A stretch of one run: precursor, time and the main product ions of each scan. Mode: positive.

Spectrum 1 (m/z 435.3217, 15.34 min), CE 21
435.3252;100.0
50.9812;30.5
85.9935;25.9
187.0459;25.6
240.1900;25.5
93.8668;25.3
77.8872;24.9

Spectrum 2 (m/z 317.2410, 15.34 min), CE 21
102.1277;100.0
65.9535;11.2
78.9962;9.9
143.8819;9.8
301.2290;9.4

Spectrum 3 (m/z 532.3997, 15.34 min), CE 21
142.1226;100.0
313.7660;23.8
114.0152;23.4
136.8303;22.9
79.0308;22.6
137.8478;21.8
104.9951;21.0
166.0098;20.5
258.9832;20.2
92.9004;19.2

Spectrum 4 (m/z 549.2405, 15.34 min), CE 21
284.8620;100.0
413.2668;85.4
97.9280;82.4
68.9592;78.3
213.2294;74.8

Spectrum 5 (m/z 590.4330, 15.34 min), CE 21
102.1277;100.0
590.4311;30.7
306.7952;17.6
451.2213;17.0
523.7621;14.8
177.1428;14.5
214.8477;14.0
203.0683;13.4

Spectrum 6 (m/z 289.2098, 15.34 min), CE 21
88.1121;100.0
152.9509;15.3
131.8739;14.0
101.9968;13.4
106.1286;13.3
54.9150;13.0
119.0517;12.8

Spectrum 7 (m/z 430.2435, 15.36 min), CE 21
158.9641;100.0
430.2433;65.0
60.0809;14.8
64.9775;12.9
87.0799;5.9
115.9003;4.7

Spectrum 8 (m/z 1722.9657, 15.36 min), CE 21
1722.9667;100.0
355.0702;34.1
295.1028;15.9
281.0507;14.5
356.0702;14.3
299.0624;11.4
430.0877;10.7
359.0271;10.3
1714.4521;9.8
341.0165;8.0
1701.5503;7.6
285.0089;7.3
239.0952;7.1
1236.6709;6.9
344.9539;6.9
1397.7963;6.9
1371.0283;6.6
1670.1052;6.2
240.4876;6.0

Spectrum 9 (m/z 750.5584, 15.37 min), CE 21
88.1120;100.0
750.5585;59.0

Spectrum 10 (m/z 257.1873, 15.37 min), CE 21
257.1875;100.0
195.0124;2.8
81.0901;1.0
100.9522;0.8
53.9067;0.8

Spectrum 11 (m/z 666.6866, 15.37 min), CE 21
102.1277;100.0
666.6860;22.8
565.5646;16.7
202.0899;9.2
553.3359;8.2
610.4003;6.6
566.0390;5.7

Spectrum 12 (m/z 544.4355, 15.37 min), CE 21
227.0829;100.0
158.9644;84.9
99.0811;69.3
398.8309;66.7
102.1279;66.4
205.2306;64.2
203.7996;63.7
534.6653;58.7
80.8952;58.0

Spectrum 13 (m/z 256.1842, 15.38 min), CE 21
256.1840;100.0
194.0092;4.4
125.1075;0.9

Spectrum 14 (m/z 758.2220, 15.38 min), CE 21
758.2210;100.0
299.0620;30.0
429.0872;14.9
359.0288;13.8
503.1081;13.4
281.0508;13.2
355.0697;12.1
149.0448;9.5
415.0376;9.0
341.0174;7.2
221.0839;7.2
225.0433;6.0
239.0961;5.8
427.1595;3.4
335.1095;3.3
132.9690;3.2
167.0555;3.2
344.9777;3.1
290.2427;3.0
231.2112;2.8
747.0450;2.7

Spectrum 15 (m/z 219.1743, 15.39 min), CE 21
219.1744;100.0
212.7547;2.6
98.0282;2.2
66.0072;2.1
116.9249;2.0
78.0746;1.9

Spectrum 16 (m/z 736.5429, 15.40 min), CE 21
736.5424;100.0
663.4523;19.5
607.3900;14.9
551.3279;11.9
495.2651;6.0
560.5775;3.7
286.0498;3.4
442.9811;3.2
134.9564;3.0
97.0540;3.0

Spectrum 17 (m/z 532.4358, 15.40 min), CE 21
142.1225;100.0
182.1960;24.4
186.8705;23.0
341.4061;22.2
161.1367;21.7
93.1199;21.5
83.9331;21.2
228.7725;21.1
136.0321;19.4

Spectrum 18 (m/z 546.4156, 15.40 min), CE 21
156.1386;100.0
63.9475;39.6
209.2466;39.6
515.7947;39.3
204.8259;38.1
335.2146;36.1
177.8430;34.8

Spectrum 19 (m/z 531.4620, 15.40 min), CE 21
517.4468;100.0
275.3251;53.3
489.4148;50.7
134.0860;48.8
184.8040;46.3
260.7845;45.8
152.0514;44.5

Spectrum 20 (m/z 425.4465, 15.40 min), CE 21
158.9640;100.0
166.0875;55.7
53.0299;49.9
84.9439;49.6

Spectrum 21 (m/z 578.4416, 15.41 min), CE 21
88.1120;100.0
287.2466;78.7
78.1068;77.0
541.4526;75.9
366.1746;75.0
220.2751;73.2
457.5171;72.8
199.0399;72.2
107.8931;71.5
382.0537;70.6
194.1679;69.9

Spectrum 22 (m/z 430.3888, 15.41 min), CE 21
158.9640;100.0
60.0808;11.0
430.3882;10.3
64.9775;9.0
98.9842;4.3
309.8379;3.1
148.0984;3.0
58.9576;2.9
138.9980;2.7

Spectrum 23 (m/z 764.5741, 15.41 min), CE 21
102.1277;100.0
764.5739;37.4

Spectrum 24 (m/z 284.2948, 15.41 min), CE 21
284.2947;100.0
284.0562;1.3

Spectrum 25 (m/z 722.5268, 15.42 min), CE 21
722.5266;100.0
663.4543;31.8
607.3903;28.7
551.3278;19.9
495.2635;6.4
635.2545;2.5
548.9531;2.4
326.9177;2.4
90.9756;2.4
613.9687;2.3
516.6606;2.3
291.1085;2.1
311.8369;2.0

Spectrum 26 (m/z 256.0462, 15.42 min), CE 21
256.0462;100.0
194.0094;74.4
125.1072;11.7

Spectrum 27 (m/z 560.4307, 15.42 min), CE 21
158.9642;100.0
170.1537;58.8
483.9869;51.1
65.0519;48.4
361.1245;44.2
271.9860;42.3
84.0857;42.3

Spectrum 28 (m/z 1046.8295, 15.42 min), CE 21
175.7983;100.0
751.8922;98.1
859.3322;91.9
270.2132;90.1
262.8625;83.4
664.0180;76.7
183.0696;72.3

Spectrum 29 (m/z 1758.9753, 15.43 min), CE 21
1758.9623;100.0
355.0704;52.4
299.0615;30.7
285.0092;22.0
429.0888;20.9
281.0507;20.1
341.0197;18.7
366.9066;15.0
269.8650;13.8
617.6881;12.9
356.0677;12.8
379.6057;12.6
359.0306;11.7
274.4762;11.2

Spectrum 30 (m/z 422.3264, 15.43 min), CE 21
338.4134;100.0
173.0777;91.5
391.2799;90.2
297.8837;85.5
227.9043;80.9
359.1929;77.5
258.8368;72.4
364.9793;70.0
74.9681;68.1

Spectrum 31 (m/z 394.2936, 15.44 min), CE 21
209.1173;100.0
394.2978;78.2
202.0899;63.1
150.0264;52.0
94.8927;50.2
170.1369;48.9
134.9546;46.0
136.1416;37.7

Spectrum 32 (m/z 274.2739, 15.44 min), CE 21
274.2741;100.0
120.8158;6.0
95.6169;5.8
50.4398;5.2
161.0033;4.8
218.5632;4.5

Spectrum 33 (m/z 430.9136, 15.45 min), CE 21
158.9640;100.0
64.9774;19.6
430.9141;17.7
60.0809;11.8
98.9841;5.3
318.0606;3.9
311.2947;3.9
268.8000;3.8
399.2692;3.7
102.1272;3.6
259.1364;3.6
158.1783;3.6
346.7450;3.3
332.3627;3.2
117.1257;3.1

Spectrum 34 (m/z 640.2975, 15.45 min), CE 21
102.1277;100.0
538.5374;21.3
103.1311;18.4
69.9572;16.5
168.1307;16.4
376.1348;13.2
161.9201;13.1
460.0424;12.9

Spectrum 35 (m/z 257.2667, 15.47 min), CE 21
257.2668;100.0
195.0128;2.6
196.0054;1.5
50.0160;0.8
62.0619;0.8
211.0885;0.8
90.0539;0.7

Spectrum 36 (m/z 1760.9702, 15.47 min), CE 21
1760.9611;100.0
355.0695;48.8
421.1097;20.6
826.0200;17.6
279.8546;16.8
490.2621;16.7
297.2760;15.7

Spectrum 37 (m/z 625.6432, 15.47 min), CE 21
88.1120;100.0
625.6398;39.0
513.2548;29.0
566.5673;28.0
569.3223;23.2
615.6449;17.7
221.0849;16.3
209.2004;15.9
240.0961;15.5

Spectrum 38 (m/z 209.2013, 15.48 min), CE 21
209.2011;100.0
149.0233;4.2
167.0337;0.7

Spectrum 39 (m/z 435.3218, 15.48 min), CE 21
435.3254;100.0
261.9043;32.0
107.8754;31.4
151.0982;29.5
233.9147;29.2
73.0214;25.9
278.1042;24.6

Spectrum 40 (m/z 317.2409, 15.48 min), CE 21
102.1277;100.0
276.6773;8.9
199.5974;8.1
81.2337;7.3
195.6761;7.2
61.8226;6.8
77.9401;6.4

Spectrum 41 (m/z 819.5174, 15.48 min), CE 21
156.1747;100.0
691.7173;94.3
426.2391;86.0
316.0281;85.4
609.9607;83.7
197.8297;74.2
241.8998;73.8
478.7937;73.2
405.8687;71.8

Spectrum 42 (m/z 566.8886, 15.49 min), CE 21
158.9641;100.0
283.2813;97.1
430.9140;81.1
328.3406;75.7
282.2788;70.4
310.3091;63.3
327.3363;60.4
311.3145;59.7
310.3297;58.0
300.3091;53.1
281.2945;49.7
309.3263;36.5
97.8913;35.9
338.9675;32.6
284.9613;32.2
493.6998;31.6
299.3055;30.9
172.9692;28.7

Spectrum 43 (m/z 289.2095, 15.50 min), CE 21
88.1121;100.0
163.1217;11.2
197.1134;10.7
131.1552;10.6
101.9480;10.4
242.8334;10.3
79.8749;9.4

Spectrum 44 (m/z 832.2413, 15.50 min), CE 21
832.2381;100.0
355.0696;57.4
415.0363;16.1
221.0845;11.5
299.0612;10.5
170.1903;10.3
281.0513;9.4
359.0310;7.4
204.1992;7.0
285.0095;6.8
170.9588;6.4
350.3793;6.0
239.0947;5.9
204.8378;5.9
150.1615;5.7
153.1719;5.7
188.0483;5.6

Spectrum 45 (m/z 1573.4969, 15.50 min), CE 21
591.4625;100.0
287.8393;94.7
697.3310;94.2
616.4244;91.6
206.5271;87.3
217.1791;86.4
215.8530;79.5

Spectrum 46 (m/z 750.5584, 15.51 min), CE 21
88.1120;100.0
750.5582;53.9

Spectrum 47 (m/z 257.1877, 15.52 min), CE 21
257.1876;100.0
195.0128;3.4
196.0058;1.3
66.9369;1.0
198.9257;1.0
223.9070;1.0

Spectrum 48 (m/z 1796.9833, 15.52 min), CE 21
1796.9850;100.0
355.0705;39.6
1079.1549;28.6
281.0509;22.4
1466.7587;15.4
359.0277;15.3
356.0685;14.7
625.0523;13.4
299.0614;13.3
1245.7665;12.2
1738.3766;12.0
250.2240;10.7
1528.8431;10.7
900.7319;10.5
305.6026;10.4
275.2884;10.2

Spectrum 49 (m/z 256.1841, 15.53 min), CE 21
256.1841;100.0
194.0093;4.3
125.1073;0.6
88.0757;0.6

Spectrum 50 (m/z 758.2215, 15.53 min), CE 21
758.2213;100.0
299.0616;29.9
281.0510;19.9
359.0282;16.9
355.0702;15.8
415.0368;12.6
503.1082;12.4
429.0880;11.1
149.0451;10.1
221.0842;7.7
341.0186;7.4
184.0739;5.2
239.0953;5.0
119.8639;4.3
450.7961;4.0
237.0838;3.8
162.0974;3.7
556.7308;3.4
119.8735;3.3

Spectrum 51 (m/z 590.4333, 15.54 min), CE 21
102.1276;100.0
590.4290;33.3
482.1698;16.0
412.3025;15.0
338.0031;14.5
168.0808;14.0
245.9662;13.4
262.7265;13.0

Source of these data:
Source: Homo sapiens; human cytomegalovirus
MS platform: Thermo Orbitrap Exploris 240
Treatment: HCMV infection with vehicle (water)
Strain: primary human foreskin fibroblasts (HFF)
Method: positive mode, reversed phase C18
Time: 72 hours post infection
Material: cultured primary fibroblast cells
Sample: dna synthesis inhibtor: H20 Time
Project: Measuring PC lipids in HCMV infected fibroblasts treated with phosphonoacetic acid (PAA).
